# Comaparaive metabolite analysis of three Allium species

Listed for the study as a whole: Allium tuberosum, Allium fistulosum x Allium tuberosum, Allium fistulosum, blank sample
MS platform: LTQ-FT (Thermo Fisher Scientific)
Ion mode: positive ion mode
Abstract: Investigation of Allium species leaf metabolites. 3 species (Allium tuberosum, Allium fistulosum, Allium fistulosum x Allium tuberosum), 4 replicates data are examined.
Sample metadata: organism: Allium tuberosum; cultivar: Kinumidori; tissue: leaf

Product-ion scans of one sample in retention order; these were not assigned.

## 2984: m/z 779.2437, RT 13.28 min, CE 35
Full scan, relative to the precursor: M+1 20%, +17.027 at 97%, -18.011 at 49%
over 40%: 766.786,766.105,759.136
10 to 40%: 765.382,761.661,760.675,646.416,645.391,617.302,605.795,587.095,345.258
up to 10%: 682.951,592.264,545.289,402.778,371.966,364.190

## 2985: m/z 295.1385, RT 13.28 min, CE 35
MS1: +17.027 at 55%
over 40%: 249.032
10 to 40%: 280.024,277.096,250.053,247.090
up to 10%: 286.231,279.006,271.893,267.121,265.992,254.084,253.186,251.104,223.074,216.974,205.162

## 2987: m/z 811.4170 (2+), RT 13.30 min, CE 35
over 40%: 736.597,680.086
10 to 40%: 1164.608,788.132,737.536,722.682,681.044
up to 10%: 1222.659,1221.584,1166.578,1165.571,1066.570,1065.502,994.424,801.744,793.616,789.065,666.561,665.776

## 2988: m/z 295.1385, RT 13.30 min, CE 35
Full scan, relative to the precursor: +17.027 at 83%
over 40%: 248.995
10 to 40%: 277.002,266.935,265.072,251.131,250.042
up to 10%: 287.702,281.349,279.259,277.882,272.179,266.042,263.122,254.180,247.010,235.011,205.099,182.063

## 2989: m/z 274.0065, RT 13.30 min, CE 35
over 40%: 255.989,228.177
10 to 40%: 265.227,255.131,246.222,244.193,232.936,226.062,221.800,210.269,188.845,186.047,185.073,172.084
up to 10%: 259.062,230.947,229.227,215.997,212.215,201.974,187.164,149.191

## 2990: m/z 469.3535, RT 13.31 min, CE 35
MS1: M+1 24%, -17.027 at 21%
over 40%: 451.121,307.110
10 to 40%: 454.655,452.360,446.658,434.476,433.022,424.997,423.037,415.194,405.830,396.760,390.250,379.194,353.378,350.980,340.118,336.313,334.767,322.300,320.938,319.834

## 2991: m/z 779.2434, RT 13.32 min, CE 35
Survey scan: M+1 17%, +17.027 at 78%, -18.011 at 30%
over 40%: 761.376,727.640,719.654,713.408,415.380
10 to 40%: 760.538,733.202,721.097,680.812,664.346,661.134,631.522,617.349,600.199,547.261,539.067,530.044,508.192,477.178,463.252,416.401,328.231

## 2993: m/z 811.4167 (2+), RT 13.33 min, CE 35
over 40%: 736.560,680.085
10 to 40%: 1165.573,1164.549,788.122,737.487,722.618
up to 10%: 1222.570,1221.579,1166.594,1066.508,1065.448,994.452,801.721,793.809,793.136,789.116,727.778,681.014,666.536,665.778

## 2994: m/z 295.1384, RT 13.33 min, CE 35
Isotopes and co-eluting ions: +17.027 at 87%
over 40%: 249.003
10 to 40%: 285.722,277.075,250.101
up to 10%: 283.116,278.936,272.338,266.879,264.927,263.122,251.120,247.101,233.181,221.017,182.228,165.139

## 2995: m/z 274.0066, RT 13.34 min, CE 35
over 40%: 256.134,255.315,233.031,228.103,129.011
10 to 40%: 264.787,258.852,257.133,251.236,246.222,244.008,237.128,226.154,217.004,201.223,193.133,189.003,187.085,185.164,177.065,172.123,121.007

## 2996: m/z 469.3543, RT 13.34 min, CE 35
over 40%: 451.047,307.204
10 to 40%: 460.511,452.437,434.286,433.229,427.849,422.847,403.064,394.151,387.880,384.924,352.855,351.138,340.199,287.152
up to 10%: 453.394,424.007,392.835,379.073,348.741,251.157

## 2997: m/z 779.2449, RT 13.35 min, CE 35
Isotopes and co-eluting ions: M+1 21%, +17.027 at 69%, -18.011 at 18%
over 40%: 746.877,735.439,724.062,680.877,623.837
10 to 40%: 761.071,744.523,678.159,674.836,646.294,621.066,617.191,605.198,496.718,484.942,453.078,425.315,391.059,389.309,385.132,378.088,262.913

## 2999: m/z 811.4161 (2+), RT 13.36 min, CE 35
over 40%: 736.612,680.103
10 to 40%: 1165.586,1164.527,788.620,737.581,722.600
up to 10%: 1222.623,1221.654,1166.575,1066.566,1065.553,994.580,802.061,801.457,794.258,793.226,787.885,680.936,666.510,665.762

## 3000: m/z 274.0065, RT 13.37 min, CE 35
over 40%: 256.027,255.273,228.048
10 to 40%: 265.155,251.954,250.903,245.951,244.000,232.947,230.165,226.193,216.000,188.910,172.032
up to 10%: 259.857,258.222,257.275,213.224,204.177,197.962,146.875,143.140

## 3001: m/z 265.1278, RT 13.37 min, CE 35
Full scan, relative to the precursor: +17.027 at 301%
over 40%: 249.062
10 to 40%: 256.110,250.114,247.048,221.104,220.082,218.992,191.089
up to 10%: 253.819,251.075,248.232,239.121,237.960,236.943,235.039,230.161,223.083,209.016,192.141,179.189,175.216

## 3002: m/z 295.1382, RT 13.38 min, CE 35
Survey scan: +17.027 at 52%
over 40%: 249.031
10 to 40%: 277.065,271.711,250.187,237.237,182.151
up to 10%: 286.286,272.339,265.245,250.972,246.969,165.024

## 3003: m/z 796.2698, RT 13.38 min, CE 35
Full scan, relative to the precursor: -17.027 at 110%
over 40%: 778.313,760.741,706.926,570.546,514.117,501.345,324.852
10 to 40%: 759.941,733.265,663.810,646.048,607.128,591.891,568.890,546.249,509.855,473.762,448.725,438.012,407.080,364.357
up to 10%: 317.979

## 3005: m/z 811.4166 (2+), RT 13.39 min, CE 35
over 40%: 736.575,680.052
10 to 40%: 1164.555,788.147,737.547
up to 10%: 1222.585,1221.565,1166.529,1165.560,1066.477,1065.507,994.430,801.738,793.604,789.084,727.743,723.098,722.424,680.999,666.560,665.837

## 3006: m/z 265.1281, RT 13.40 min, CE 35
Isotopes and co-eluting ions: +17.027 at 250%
over 40%: 249.005
10 to 40%: 250.100,247.084,221.082,220.087,219.028,209.028,191.059
up to 10%: 255.929,253.319,247.876,238.019,237.260,235.107,223.037,217.230,175.083,136.177

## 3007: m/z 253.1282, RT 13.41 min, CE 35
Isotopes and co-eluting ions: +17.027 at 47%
over 40%: 162.983
10 to 40%: 235.095,216.975,208.076,207.047,198.947,145.060,127.022
up to 10%: 244.217,236.949,236.065,232.135,225.268,221.192,212.096,208.960,197.151,169.079,157.107,151.073,97.096

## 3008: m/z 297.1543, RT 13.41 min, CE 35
over 40%: 281.035
10 to 40%: 287.952,279.147,267.176,251.247
up to 10%: 276.236,268.950,261.181,258.960,255.929,255.205,253.154,239.129,237.227,224.131,223.061,163.090,156.126

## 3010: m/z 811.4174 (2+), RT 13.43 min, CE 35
over 40%: 736.603
10 to 40%: 1165.578,1164.559,788.580,737.487,722.701,680.516,679.789,666.087
up to 10%: 1222.564,1221.559,1066.475,1065.477,994.488,801.811,794.068,793.188,787.864,727.671,723.565

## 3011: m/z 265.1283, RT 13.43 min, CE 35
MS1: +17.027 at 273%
over 40%: 249.078,246.957
10 to 40%: 256.010,250.052,221.175,220.132,219.008,191.138,179.080
up to 10%: 251.128,241.222,236.951,235.051,233.282,224.083,209.096,207.203,205.032,202.095,199.211,195.135,136.128

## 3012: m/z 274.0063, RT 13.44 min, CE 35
over 40%: 256.020,246.138,233.041,227.974,215.929,172.030
10 to 40%: 250.000,244.201,214.251,210.084,198.007,186.961,161.141,129.058
up to 10%: 265.314,258.976,232.118,202.117,186.134,175.156,168.053,121.997

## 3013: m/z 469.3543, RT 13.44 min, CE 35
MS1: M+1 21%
over 40%: 451.162,307.071
10 to 40%: 453.106,452.106,434.267,410.287,385.049,379.171,366.888,362.823,349.245
up to 10%: 454.124,424.281,422.916,408.927,396.439,350.993,318.986,316.023,291.320,277.092,267.158

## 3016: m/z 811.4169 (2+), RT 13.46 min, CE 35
over 40%: 736.579,680.083
10 to 40%: 1164.575,788.593,787.865,737.502,722.583
up to 10%: 1222.576,1221.608,1165.577,1066.489,1065.456,994.487,801.688,794.106,793.212,727.637,681.062,666.587,665.918

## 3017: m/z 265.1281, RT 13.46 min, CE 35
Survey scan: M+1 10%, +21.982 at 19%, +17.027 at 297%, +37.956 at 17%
over 40%: 249.089
10 to 40%: 250.002,247.184,221.018,219.159,191.039
up to 10%: 256.009,250.902,238.064,235.055,222.902,220.189,209.148,207.098,194.109,178.973,167.138,136.030

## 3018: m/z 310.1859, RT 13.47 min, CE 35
over 40%: 282.012,267.912,246.056
10 to 40%: 244.099,203.966,102.988
up to 10%: 301.129,292.888,291.811,269.039,263.989,247.152,245.079,213.131,202.072,177.049

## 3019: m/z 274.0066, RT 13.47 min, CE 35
over 40%: 256.260,255.286,233.013,228.122,216.014,172.007
10 to 40%: 246.167,230.184,217.828,212.154,202.226,186.124,185.090,176.204,175.091,129.150
up to 10%: 258.880,253.732,238.826,222.191,212.938,197.929

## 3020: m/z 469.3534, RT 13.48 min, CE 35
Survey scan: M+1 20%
over 40%: 451.003
10 to 40%: 459.219,455.939,451.958,433.056,423.075,385.075,379.019,362.798,351.143,340.075,321.335,319.043,308.913,306.971,251.127
up to 10%: 454.216,449.448,409.221,381.029,337.098,335.086

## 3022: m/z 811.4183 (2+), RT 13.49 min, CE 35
over 40%: 736.613,680.063
10 to 40%: 1165.510,1164.505,737.458
up to 10%: 1221.598,1066.525,1065.509,994.413,801.666,794.114,793.169,789.076,788.403,787.796,728.494,727.699,723.142,722.384,680.960,666.508,665.744

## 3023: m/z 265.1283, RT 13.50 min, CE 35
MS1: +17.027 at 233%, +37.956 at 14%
over 40%: 249.019,247.097
10 to 40%: 256.139,250.102,248.121,235.151,220.998,220.131,219.167,191.156,179.101,136.124
up to 10%: 251.216,236.918,229.099,223.035,217.201,208.853,205.079,201.877,145.136,103.135

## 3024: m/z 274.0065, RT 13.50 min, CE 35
over 40%: 256.109,215.958,172.096
10 to 40%: 264.925,258.090,255.122,251.230,246.106,244.095,232.175,230.189,227.762,186.104,175.169,170.095
up to 10%: 244.799,238.045,233.192,215.078,210.158,199.058,198.056

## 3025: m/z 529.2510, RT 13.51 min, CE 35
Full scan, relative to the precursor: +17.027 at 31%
over 40%: 511.010,337.141
10 to 40%: 518.263,515.985,513.550,469.447,438.994,427.130,417.862,417.167,415.930,415.161,414.186,397.339,383.335,367.229,360.185,358.249,349.047,318.787,264.139,196.036

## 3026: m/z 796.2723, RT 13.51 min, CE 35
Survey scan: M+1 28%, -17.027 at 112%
over 40%: 777.885,775.560,760.392,758.241,711.096,667.509,642.262,627.980,604.969,496.754
10 to 40%: 779.212,759.640,752.460,710.290,677.625,628.898,622.323,606.735,538.364,529.560,455.208,383.387

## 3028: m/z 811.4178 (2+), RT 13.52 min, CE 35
over 40%: 736.614,680.050
10 to 40%: 1165.573,1164.503,788.128,737.472,722.634
up to 10%: 1222.590,1221.529,1066.471,1065.478,994.492,801.944,801.290,794.538,793.429,789.080,727.657,681.044,666.599,665.850

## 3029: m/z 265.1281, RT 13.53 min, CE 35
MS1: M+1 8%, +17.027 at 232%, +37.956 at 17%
over 40%: 248.966
10 to 40%: 256.174,250.001,247.035,234.978,220.963,220.047,219.131,191.060,179.056,174.894
up to 10%: 253.001,251.071,242.007,238.137,237.118,223.942,222.087,208.966,192.104,157.099,136.159

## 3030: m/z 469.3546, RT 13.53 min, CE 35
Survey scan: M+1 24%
over 40%: 451.161
10 to 40%: 433.072,367.078,363.034,307.042
up to 10%: 463.201,454.159,453.506,452.130,438.910,425.041,407.142,390.971,384.980,379.001,371.271,349.140,346.959,338.997,337.067,321.056,319.062

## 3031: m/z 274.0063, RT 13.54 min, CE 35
over 40%: 256.116,246.191,232.922,228.117,216.005,171.950
10 to 40%: 264.930,254.059,251.012,243.954,230.119,229.172,218.151,209.853,201.871,201.147,198.032,191.143,175.185
up to 10%: 225.956,222.095,149.165

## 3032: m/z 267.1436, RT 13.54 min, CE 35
over 40%: 251.001,249.117
10 to 40%: 258.118,252.033,250.065,239.062,226.059
up to 10%: 253.098,246.233,235.128,231.084,225.010,223.062,222.229,221.070,211.095,207.005,203.145,177.135,163.069,122.937

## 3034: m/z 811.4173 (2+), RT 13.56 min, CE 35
over 40%: 736.637
10 to 40%: 1164.525,787.873,737.552,722.636,680.582,679.797,666.052
up to 10%: 1222.603,1221.555,1166.657,1165.591,1066.519,1065.445,994.404,801.715,793.626,792.755,789.201,788.500,727.818

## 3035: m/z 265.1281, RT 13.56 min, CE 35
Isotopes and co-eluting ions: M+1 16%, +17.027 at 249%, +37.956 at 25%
over 40%: 248.996
10 to 40%: 250.009,246.997,221.007,219.116,191.123
up to 10%: 256.073,247.820,237.998,237.092,234.985,223.107,209.182,206.082,193.106,178.980

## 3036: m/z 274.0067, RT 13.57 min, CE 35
over 40%: 256.171,246.121,228.195,215.822,171.960
10 to 40%: 250.975,232.947,230.105,229.174,227.103,217.099,213.035,210.103,170.060
up to 10%: 264.317,238.176,231.282,203.125,202.204,201.172,189.166,128.066

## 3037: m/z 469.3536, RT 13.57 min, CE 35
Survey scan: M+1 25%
over 40%: 451.006
10 to 40%: 452.041,432.980,340.093,307.120
up to 10%: 460.335,453.024,424.777,409.287,407.081,394.082,366.775,365.057,363.085,348.966,347.101,346.346,336.969,335.982,335.015,276.999,174.994

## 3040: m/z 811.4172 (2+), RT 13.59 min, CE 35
over 40%: 736.599,680.090
10 to 40%: 1164.534,788.093,737.482,722.638,666.050
up to 10%: 1222.656,1221.604,1166.584,1165.532,1066.727,1065.509,994.409,802.000,801.394,794.031,793.169,788.990,727.628,723.461,681.014

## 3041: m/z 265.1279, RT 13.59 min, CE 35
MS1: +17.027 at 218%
over 40%: 249.112
10 to 40%: 256.090,247.086,221.114,219.161,191.043
up to 10%: 251.093,249.949,248.254,237.135,229.129,220.195,209.065,179.118,136.003

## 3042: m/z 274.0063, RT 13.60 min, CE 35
over 40%: 264.839,256.125,255.231,233.018,230.160,216.027,212.256,171.966
10 to 40%: 254.121,242.915,233.856,229.052,227.868,217.152,202.052,201.159,188.786,175.204,173.224,135.156,109.147
up to 10%: 244.000

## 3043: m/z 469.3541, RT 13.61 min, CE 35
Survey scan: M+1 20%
over 40%: 451.123
10 to 40%: 408.862,363.122,335.096,306.898
up to 10%: 453.099,452.321,433.199,425.016,423.219,407.204,394.251,391.159,379.076,367.114,349.067,340.066,320.929,319.153,318.092,289.127,276.968

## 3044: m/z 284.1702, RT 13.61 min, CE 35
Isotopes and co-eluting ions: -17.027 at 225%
over 40%: 275.093,266.177,233.217,224.102,203.104,163.115
10 to 40%: 268.998,268.095,267.147,253.055,248.122,246.063,242.983,242.086,239.177,238.072,195.199,171.900,162.050,135.116,117.068
up to 10%: 149.146

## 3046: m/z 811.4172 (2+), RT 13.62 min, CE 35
over 40%: 736.582,680.020
10 to 40%: 1165.607,1164.503,788.087,737.386,722.599,666.111
up to 10%: 1222.571,1221.592,1066.597,1065.455,994.480,801.721,793.619,792.936,789.057,738.016,727.695,681.036

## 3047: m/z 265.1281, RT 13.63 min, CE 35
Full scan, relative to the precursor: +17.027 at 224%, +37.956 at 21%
over 40%: 249.027
10 to 40%: 250.155,247.045,234.978,221.114,218.954,191.153
up to 10%: 257.025,255.958,242.245,238.081,236.798,233.168,223.879,222.060,220.070,214.043,207.200,192.041,179.117,175.182,135.088

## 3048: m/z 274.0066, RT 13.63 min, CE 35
over 40%: 256.168,233.074,230.193,215.908,172.045
10 to 40%: 265.182,259.071,257.095,250.722,246.213,244.045,238.020,227.830,221.200,218.010,216.903,213.954,210.166,203.056,185.973,174.054,170.093

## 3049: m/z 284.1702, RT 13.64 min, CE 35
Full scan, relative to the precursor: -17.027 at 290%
over 40%: 275.138,233.084,224.017,203.114,163.001
10 to 40%: 267.993,266.199,265.271,238.156,212.118,195.035,117.111
up to 10%: 269.054,248.134,247.268,246.154,243.027,224.990,152.199,149.170,105.144,95.118

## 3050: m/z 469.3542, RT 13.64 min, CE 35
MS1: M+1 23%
over 40%: 451.061
10 to 40%: 306.885
up to 10%: 460.263,452.183,434.277,433.096,424.208,409.155,407.169,391.060,385.139,378.978,366.971,364.970,363.044,349.185,335.199,323.027,321.090,318.962,277.142

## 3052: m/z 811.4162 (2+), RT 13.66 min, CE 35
over 40%: 736.627,680.068
10 to 40%: 1164.553,788.089,737.546,722.652
up to 10%: 1222.578,1221.662,1166.594,1165.554,1066.498,1065.498,994.452,801.634,793.601,792.804,789.054,727.730,681.013,666.544,665.750

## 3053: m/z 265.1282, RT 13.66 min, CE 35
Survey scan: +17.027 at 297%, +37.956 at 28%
over 40%: 248.932,247.077,235.031
10 to 40%: 255.966,250.120,219.062,213.944,179.030
up to 10%: 244.268,241.957,239.113,237.083,229.051,221.105,220.112,209.042,207.049,204.919,191.084,175.076,136.174

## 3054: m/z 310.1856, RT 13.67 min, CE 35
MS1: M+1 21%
over 40%: 282.106,246.039
10 to 40%: 291.850,268.009,244.090,204.090,103.131
up to 10%: 301.076,292.895,264.045,247.092,245.020,221.907,208.195,201.938,177.062

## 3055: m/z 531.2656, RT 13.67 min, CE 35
over 40%: 513.135,428.950,351.078,333.035,267.031
10 to 40%: 519.811,512.340,501.907,499.360,495.095,486.797,447.161,445.113,396.965,369.259,338.411,337.103,326.281,320.912,287.242,275.228,249.014

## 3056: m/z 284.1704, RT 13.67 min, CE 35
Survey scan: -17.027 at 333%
over 40%: 275.078,233.118,224.123,203.148,163.074
10 to 40%: 266.132,212.053,195.048,162.157
up to 10%: 275.714,267.988,265.196,239.056,224.846,215.095,194.088,160.993,152.085,145.022,117.101,116.004,105.089

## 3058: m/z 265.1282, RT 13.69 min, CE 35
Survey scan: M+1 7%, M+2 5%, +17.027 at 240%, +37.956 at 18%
over 40%: 249.098,234.952
10 to 40%: 256.213,248.244,247.094,221.028,220.035,219.169,214.083,205.010,191.025,178.995,136.128
up to 10%: 252.745,250.117,238.891,229.095,224.006,209.186,206.958,175.007,103.092

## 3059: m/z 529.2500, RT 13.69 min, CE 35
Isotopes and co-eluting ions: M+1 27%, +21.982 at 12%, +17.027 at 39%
over 40%: 520.197,510.967,492.766,348.859,337.107
10 to 40%: 515.851,515.100,513.136,501.714,468.908,444.986,413.729,408.818,408.009,397.288,367.061,366.105,330.770,319.078,306.979,264.750,246.738

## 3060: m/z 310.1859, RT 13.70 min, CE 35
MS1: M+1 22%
over 40%: 282.072,246.048,103.139
10 to 40%: 292.115,267.923,247.089,245.178,244.138,203.965
up to 10%: 301.296,293.105,269.064,239.928,229.232,224.965,213.212,210.149,209.187,202.020,176.989,174.962,114.096

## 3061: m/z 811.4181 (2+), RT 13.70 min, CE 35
over 40%: 736.591
10 to 40%: 1165.521,1164.494,788.135,737.513,680.524,679.809
up to 10%: 1222.532,1221.564,1166.562,1066.464,1065.436,994.445,801.742,793.844,793.182,789.139,727.673,723.024,722.335,666.505,665.784
